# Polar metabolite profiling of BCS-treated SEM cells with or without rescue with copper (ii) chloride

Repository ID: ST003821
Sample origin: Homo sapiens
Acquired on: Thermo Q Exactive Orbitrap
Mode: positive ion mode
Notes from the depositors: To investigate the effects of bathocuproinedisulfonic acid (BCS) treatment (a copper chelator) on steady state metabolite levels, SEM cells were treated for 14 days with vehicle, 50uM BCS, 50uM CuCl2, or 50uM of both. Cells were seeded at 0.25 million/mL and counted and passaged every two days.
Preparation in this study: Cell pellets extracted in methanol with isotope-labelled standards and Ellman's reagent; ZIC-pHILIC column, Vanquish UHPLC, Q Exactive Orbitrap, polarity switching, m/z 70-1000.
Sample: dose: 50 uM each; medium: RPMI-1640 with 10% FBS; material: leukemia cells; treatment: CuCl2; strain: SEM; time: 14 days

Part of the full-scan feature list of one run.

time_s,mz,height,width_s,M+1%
524,185.117,8.7e4,68,-
524,161.096,7.6e4,19,-
526,124.999,7.5e5,6,-
526,430.134,2.4e5,7,-
526,233.113,2.2e5,9,-
526,375.197,2.1e5,13,-
526,612.976,1.5e5,15,-
526,156.077,1.5e5,16,-
526,191.128,1.3e5,67,-
526,794.504,1.3e5,13,-
526,445.175,9.4e4,18,-
526,71.072,9.3e4,10,-
526,200.128,9.3e4,49,-
526,186.149,8.7e4,25,-
526,457.302,8.2e4,53,-
527,565.996,3.6e5,10,-
527,71.073,2.1e5,13,-
527,118.123,1.2e5,65,-
527,435.218,1.1e5,64,-
527,312.126,9.0e4,28,-
527,384.112,8.2e4,12,-
527,179.106,7.8e4,7,-
529,251.124,4.5e5,15,-
529,432.141,4.4e5,10,-
529,133.073,3.4e5,7,-
529,135.095,3.1e5,10,-
529,86.096,2.6e5,12,-
529,260.135,2.3e5,15,-
529,256.108,2.3e5,12,-
529,390.059,1.7e5,19,-
529,309.128,1.5e5,13,-
529,114.066,1.4e5,10,-
529,198.039,1.1e5,7,-
529,95.102,1.1e5,15,-
529,166.062,8.5e4,9,-
529,466.045,8.4e4,9,-
529,157.086,6.9e4,10,-
530,193.143,2.2e5,207,-
530,287.075,1.7e5,10,-
530,370.986,1.6e5,10,-
